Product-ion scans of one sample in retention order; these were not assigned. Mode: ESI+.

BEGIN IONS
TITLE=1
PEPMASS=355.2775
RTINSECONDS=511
121.1007 8
130.0538 8
139.1453 8
172.1315 10
265.2468 5
269.1783 9
355.2770 100
END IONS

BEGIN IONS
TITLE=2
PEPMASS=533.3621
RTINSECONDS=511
183.1634 22
188.1349 27
195.0392 28
200.1714 15
211.0959 20
211.1392 16
236.1412 18
251.1510 23
252.2241 15
256.1894 20
259.2343 20
261.2020 25
262.2569 27
265.1973 17
281.2417 23
291.1794 22
306.1993 20
325.1971 21
333.2084 21
350.1950 25
517.4013 31
531.3769 100
END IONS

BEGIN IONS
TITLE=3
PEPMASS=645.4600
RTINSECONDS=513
105.0709 10
151.1090 14
163.0775 10
194.1315 8
233.0757 10
247.1508 21
261.1044 10
265.0747 12
285.1810 8
323.2559 10
333.2098 9
335.1552 8
356.1820 10
365.1396 9
365.2330 8
425.1129 9
448.4532 9
506.3615 8
629.4764 24
630.4863 9
643.4527 20
645.4667 100
END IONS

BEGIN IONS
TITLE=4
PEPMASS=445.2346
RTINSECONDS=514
97.0951 26
143.1084 25
217.1196 36
221.1461 24
233.0676 53
235.1426 22
246.1624 25
259.0051 34
259.0233 29
260.0398 27
271.1420 25
275.1978 24
296.2922 22
333.1036 19
343.2726 24
360.1640 21
375.0691 19
385.3418 20
395.3460 25
425.3496 20
443.3074 87
443.3395 100
END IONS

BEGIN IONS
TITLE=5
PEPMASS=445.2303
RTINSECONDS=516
137.1222 14
139.0789 14
165.0655 14
174.9784 12
179.0682 13
231.0556 17
259.0152 12
280.2438 14
284.2356 19
287.0962 13
315.0959 21
316.0612 10
386.3587 14
389.1670 20
407.4329 19
408.3885 19
425.3163 11
428.3214 18
429.3724 12
443.3350 45
443.4050 12
445.2317 100
END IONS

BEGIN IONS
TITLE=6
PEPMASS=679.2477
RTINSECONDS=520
115.0675 12
161.0958 12
175.1326 13
176.1393 13
184.0668 15
191.1435 14
296.2568 10
337.1093 81
338.1209 26
365.0433 34
365.0709 36
365.1371 100
366.1302 39
423.2239 11
633.4738 13
643.4782 13
675.4957 11
676.3458 11
676.4495 16
676.5171 32
677.4131 16
677.4786 26
END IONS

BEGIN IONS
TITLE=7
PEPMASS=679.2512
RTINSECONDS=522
99.0490 9
99.0818 7
103.0547 8
159.0498 8
166.1280 9
197.0846 7
221.1228 12
270.1591 10
275.1584 7
337.1078 50
338.1109 32
339.2999 8
365.0384 13
365.1333 100
366.1285 36
385.2749 7
491.3829 9
662.4255 9
664.4938 8
677.4622 13
677.5475 13
677.5880 7
END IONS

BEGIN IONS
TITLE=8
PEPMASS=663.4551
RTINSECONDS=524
233.0661 9
251.0319 11
327.0741 19
328.0826 8
337.1114 8
339.2989 7
348.2498 7
383.1232 20
439.2033 41
440.1936 18
495.2545 63
496.2584 26
497.2680 7
533.3967 8
551.1863 8
551.3232 25
552.3391 7
607.3776 17
608.3748 9
661.4521 13
661.5284 8
663.4457 100
END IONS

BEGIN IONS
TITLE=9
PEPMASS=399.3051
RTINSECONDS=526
111.1095 9
163.0784 11
215.0200 12
227.1750 10
299.1363 15
314.8142 4
379.3125 9
380.3767 7
397.2569 14
399.3054 100
END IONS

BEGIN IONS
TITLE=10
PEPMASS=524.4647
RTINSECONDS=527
95.0847 12
109.0672 11
127.0761 11
155.1065 17
156.1374 15
164.0570 11
168.0578 11
192.1137 11
224.1522 16
224.1982 100
225.2075 19
227.1298 19
242.1813 30
242.2107 86
260.2183 63
261.2294 22
323.2236 11
325.2187 14
506.4532 21
507.4570 23
522.4387 11
524.4575 74
END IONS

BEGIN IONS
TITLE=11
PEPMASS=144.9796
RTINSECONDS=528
121.9083 51
121.9628 100
131.9540 19
END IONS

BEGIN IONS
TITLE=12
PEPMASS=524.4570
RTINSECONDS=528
93.0635 28
97.1025 33
197.0466 33
224.1532 40
224.2069 100
230.2548 19
241.1447 33
242.1951 31
242.2155 38
260.2216 56
313.2623 21
317.1953 26
320.2862 18
383.3231 22
465.3168 16
504.4462 17
505.3759 21
506.4643 52
507.4377 17
518.9312 21
521.2903 18
522.3964 18
END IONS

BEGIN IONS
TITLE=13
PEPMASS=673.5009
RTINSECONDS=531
99.0460 9
128.1566 10
215.1136 6
222.1599 8
223.0976 6
231.1440 14
267.1700 8
269.1123 8
273.1846 6
297.2759 8
305.2257 6
335.2171 17
339.2726 8
391.2382 7
394.3102 7
425.3940 7
583.4006 8
584.4149 13
671.3590 7
671.4122 13
671.4954 36
673.4941 100
END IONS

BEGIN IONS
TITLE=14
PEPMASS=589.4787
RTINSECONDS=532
93.0693 19
94.0636 18
95.0870 21
115.0400 14
161.0889 16
177.1637 16
192.1109 14
203.1808 20
228.1970 14
239.2406 14
279.2143 26
293.2182 14
308.2167 17
311.2488 14
331.1894 14
335.2428 16
359.3293 14
393.3412 23
570.5126 14
573.4006 14
587.3749 17
589.4799 100
END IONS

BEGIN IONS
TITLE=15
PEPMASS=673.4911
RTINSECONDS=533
124.0878 45
177.1543 41
199.1455 45
215.1673 56
235.1335 48
235.1958 39
247.1287 50
261.1809 68
335.1821 100
335.2258 62
389.2463 62
391.2301 60
392.2465 39
392.2780 41
501.3601 47
537.4263 56
559.3959 41
583.3728 41
628.4398 42
655.5163 41
670.4653 44
671.4788 74
END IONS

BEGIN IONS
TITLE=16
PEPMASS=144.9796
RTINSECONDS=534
121.9665 100
144.9794 62
END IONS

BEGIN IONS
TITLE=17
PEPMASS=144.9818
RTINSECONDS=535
102.0520 14
121.9201 14
121.9660 81
131.9621 11
144.9855 100
END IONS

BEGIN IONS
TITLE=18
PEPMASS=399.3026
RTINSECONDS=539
153.1302 86
165.1576 74
267.2332 43
321.2870 58
323.3476 100
365.3168 37
367.9294 28
382.9041 28
397.3812 86
END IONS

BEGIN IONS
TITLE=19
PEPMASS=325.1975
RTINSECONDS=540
113.0993 7
154.0964 6
163.1440 6
203.1321 7
211.0699 5
265.2444 4
269.1317 4
279.9077 7
323.1190 6
323.1746 5
323.2510 5
325.1931 100
END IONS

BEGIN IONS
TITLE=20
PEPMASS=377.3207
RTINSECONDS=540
111.1136 27
125.1342 27
149.0556 19
151.0425 23
177.1114 21
195.0741 15
195.1293 21
226.1608 21
230.8603 7
250.0617 20
251.1727 21
253.1524 15
253.1980 22
264.2387 19
294.2654 8
297.2533 7
333.2786 14
352.3636 5
361.2230 24
375.1811 21
377.3260 100
END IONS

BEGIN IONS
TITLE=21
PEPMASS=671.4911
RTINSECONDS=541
105.0704 68
180.1129 60
185.1255 70
237.1159 80
273.0455 88
287.1155 81
309.2157 71
315.1908 93
333.1894 100
338.2705 66
355.2754 61
365.1294 86
385.1859 65
397.2438 75
415.3156 61
425.3091 70
562.3788 81
615.2448 96
617.4738 60
651.4522 70
669.4317 76
669.5620 81
END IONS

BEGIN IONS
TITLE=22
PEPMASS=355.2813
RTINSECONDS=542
222.0456 8
277.2220 16
281.1356 12
305.1691 9
319.3011 8
355.2795 100
END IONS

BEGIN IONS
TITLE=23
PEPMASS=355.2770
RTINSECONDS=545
207.2064 16
230.1996 8
267.1766 20
275.2750 16
276.1902 14
310.3002 13
317.1842 18
321.0623 15
321.2092 11
353.2608 15
355.2806 100
END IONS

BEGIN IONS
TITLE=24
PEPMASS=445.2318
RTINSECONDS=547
163.0745 12
199.1363 17
245.1390 9
259.0304 9
269.1945 8
278.2134 9
333.1269 4
334.1153 9
342.2574 9
345.1608 6
355.2184 11
371.1577 4
389.1697 6
429.2766 5
443.2207 6
443.3293 64
443.3945 4
445.2266 100
END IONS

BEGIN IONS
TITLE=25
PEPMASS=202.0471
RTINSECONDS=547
160.0947 100
162.0656 84
183.1392 71
END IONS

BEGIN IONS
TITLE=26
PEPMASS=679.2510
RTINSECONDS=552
87.0410 6
115.0700 5
123.1151 4
172.1311 4
233.1792 4
259.2319 5
323.2761 4
336.9446 4
337.1009 51
337.1927 4
338.1125 7
339.2456 4
365.0572 7
365.1306 100
366.0965 11
366.1344 37
367.1392 6
383.1367 4
511.2397 4
676.5226 4
677.4930 9
677.5646 14
END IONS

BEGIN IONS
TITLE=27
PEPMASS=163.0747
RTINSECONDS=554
105.0213 25
105.0348 14
163.0725 100
END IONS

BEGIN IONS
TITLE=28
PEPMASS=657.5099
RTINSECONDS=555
99.1192 6
109.0973 6
163.1526 6
189.0561 7
211.2009 8
262.2198 8
269.2390 5
279.2229 6
280.2598 9
283.2592 7
308.2349 6
308.2610 9
309.2576 7
310.2467 7
330.2661 8
337.1129 6
395.2851 6
445.2349 7
637.5152 8
655.4231 6
655.5066 13
657.5047 100
END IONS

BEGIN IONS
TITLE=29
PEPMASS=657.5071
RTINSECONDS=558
225.1598 7
232.2179 6
283.2398 15
283.2660 8
284.2789 8
308.2199 7
308.2524 6
309.2603 6
319.2225 8
327.2362 8
339.0907 6
375.2347 6
413.2920 7
446.2390 6
593.4595 6
637.5191 7
638.4893 10
639.6053 6
655.4277 11
655.4875 30
655.5300 23
657.5080 100
END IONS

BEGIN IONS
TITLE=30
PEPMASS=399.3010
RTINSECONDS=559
173.1166 56
337.1143 65
338.3413 55
379.3582 77
380.3534 74
395.7013 23
397.3183 100
END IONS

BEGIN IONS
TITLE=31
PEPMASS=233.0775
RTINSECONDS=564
232.9990 12
233.0212 5
233.0739 100
END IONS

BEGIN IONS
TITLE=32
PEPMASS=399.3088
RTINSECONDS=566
114.0961 14
163.0276 7
173.1398 9
183.1522 11
197.1324 14
199.0742 12
232.2085 20
254.1773 11
256.1830 15
261.0751 15
291.2700 5
315.1786 15
337.0441 10
337.0960 12
365.2351 15
380.3227 9
397.2806 7
397.3283 59
399.3039 100
END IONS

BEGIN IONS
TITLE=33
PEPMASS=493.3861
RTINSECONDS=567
153.0716 23
220.1564 40
259.2362 84
278.1151 72
280.8784 37
377.2457 49
381.2220 73
382.2173 49
426.7875 51
475.4130 100
491.4082 68
END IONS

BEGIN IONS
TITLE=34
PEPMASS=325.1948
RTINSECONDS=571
284.9127 5
307.1794 7
307.2187 8
309.2308 10
323.1523 6
323.2565 10
325.1980 100
END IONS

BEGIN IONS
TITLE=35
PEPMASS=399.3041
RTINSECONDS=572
97.0720 75
159.1223 98
379.2756 45
383.3607 100
END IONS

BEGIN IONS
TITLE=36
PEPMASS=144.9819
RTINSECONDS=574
103.9599 12
119.0626 13
121.9686 100
144.9804 56
END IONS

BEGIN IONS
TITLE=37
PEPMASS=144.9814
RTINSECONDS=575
121.9686 96
123.9634 21
144.9806 100
END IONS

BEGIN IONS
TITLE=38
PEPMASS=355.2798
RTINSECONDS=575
141.0810 14
222.0454 10
284.9759 10
333.0914 11
353.2814 11
355.2746 100
END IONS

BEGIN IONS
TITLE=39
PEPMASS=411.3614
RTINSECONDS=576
95.0888 5
97.0602 5
105.0326 4
109.0881 4
119.0840 6
123.0774 8
143.0730 5
148.0544 4
161.0891 5
163.1523 5
175.1003 5
189.1532 5
197.1244 4
220.1994 6
231.1987 7
259.2122 4
263.2282 5
275.2801 5
351.2932 5
392.1171 4
395.4019 5
411.3572 100
END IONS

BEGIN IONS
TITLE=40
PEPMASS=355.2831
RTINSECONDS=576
183.1413 10
196.0641 27
222.0712 12
255.0670 13
260.1490 4
353.2757 11
355.2853 100
END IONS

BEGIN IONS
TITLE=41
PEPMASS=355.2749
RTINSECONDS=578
241.0771 72
317.1747 100
331.1636 60
347.3309 40
END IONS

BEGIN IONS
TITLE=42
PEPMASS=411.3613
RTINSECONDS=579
81.0770 59
84.0576 73
93.0724 74
148.0606 100
149.0999 53
159.1105 62
163.1084 65
175.1136 64
175.1462 53
185.1343 55
218.1609 49
268.2787 66
276.2780 15
375.2548 49
393.3055 43
393.3493 34
393.3830 52
409.3464 44
END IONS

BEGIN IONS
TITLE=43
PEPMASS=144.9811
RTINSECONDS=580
121.9409 10
121.9658 100
131.9545 9
144.9844 83
END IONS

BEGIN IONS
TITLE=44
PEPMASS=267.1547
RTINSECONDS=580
266.1388 4
266.1494 8
266.1796 12
267.1092 21
267.1631 100
267.2253 8
END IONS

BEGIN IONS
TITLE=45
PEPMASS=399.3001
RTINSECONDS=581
97.0720 16
261.1038 13
299.1532 14
397.2934 12
399.3039 100
END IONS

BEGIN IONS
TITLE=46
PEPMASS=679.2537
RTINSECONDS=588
157.1230 1
185.9747 2
226.1040 1
267.1171 2
267.1503 1
283.2659 2
337.1035 51
338.0439 1
338.1103 8
339.0966 2
364.9431 1
364.9892 4
365.0406 5
365.1346 100
366.1379 23
439.3731 2
467.4149 2
525.8680 1
579.3250 1
658.5374 2
676.5112 3
677.5247 2
END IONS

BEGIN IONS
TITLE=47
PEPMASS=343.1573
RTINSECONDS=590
105.0118 4
163.0477 9
163.0748 100
164.0690 18
167.0093 9
175.0310 11
329.3930 4
341.1715 8
341.2694 20
END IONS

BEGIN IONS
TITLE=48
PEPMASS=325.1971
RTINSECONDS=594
188.9570 3
189.0493 4
204.7869 2
213.0523 4
260.1800 3
267.1496 2
289.1210 4
323.1334 2
323.1880 3
325.1960 100
END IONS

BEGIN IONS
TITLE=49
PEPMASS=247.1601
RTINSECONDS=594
124.0862 100
167.9882 17
205.1142 15
229.1106 24
247.1614 66
END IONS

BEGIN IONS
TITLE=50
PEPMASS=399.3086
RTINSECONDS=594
82.9437 4
147.1120 9
210.2333 12
233.0716 10
261.1042 12
331.0120 10
337.0633 9
337.1075 13
338.1160 15
339.1221 12
340.1574 13
352.8775 9
397.2784 12
397.3083 7
397.3497 9
399.3082 100
END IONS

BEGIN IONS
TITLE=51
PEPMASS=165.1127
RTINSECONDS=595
110.1130 4
124.0929 3
165.1098 100
END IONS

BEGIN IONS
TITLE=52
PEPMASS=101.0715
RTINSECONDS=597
76.9327 12
101.0735 100
END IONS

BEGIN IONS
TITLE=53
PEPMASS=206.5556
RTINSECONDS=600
81.0292 16
84.9466 21
89.9409 13
102.9719 22
105.0347 100
105.9893 15
106.0292 18
108.9725 9
124.0707 22
150.9777 19
157.9830 10
161.9990 12
162.0168 15
165.1084 14
179.0093 8
182.9814 18
184.9173 14
END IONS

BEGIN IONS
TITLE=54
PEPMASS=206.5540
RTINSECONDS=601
84.9625 26
95.0821 6
104.9844 9
105.0027 5
105.0335 100
106.0385 13
116.9673 7
125.9903 7
129.9518 9
138.9921 9
143.9870 12
144.9754 7
148.0814 7
162.0035 16
168.0076 5
176.9973 6
178.9806 6
185.0066 4
185.1048 5
195.0111 11
197.0090 5
202.9676 7
END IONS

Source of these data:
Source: Homo sapiens
Instrument: maXis
Sample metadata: extract: 80% methanol; treatment: decomposition of donor body outdoors; clinical group: deceased; method: reverse phase C18, positive ESI, maXis II; material: skin swab
Project: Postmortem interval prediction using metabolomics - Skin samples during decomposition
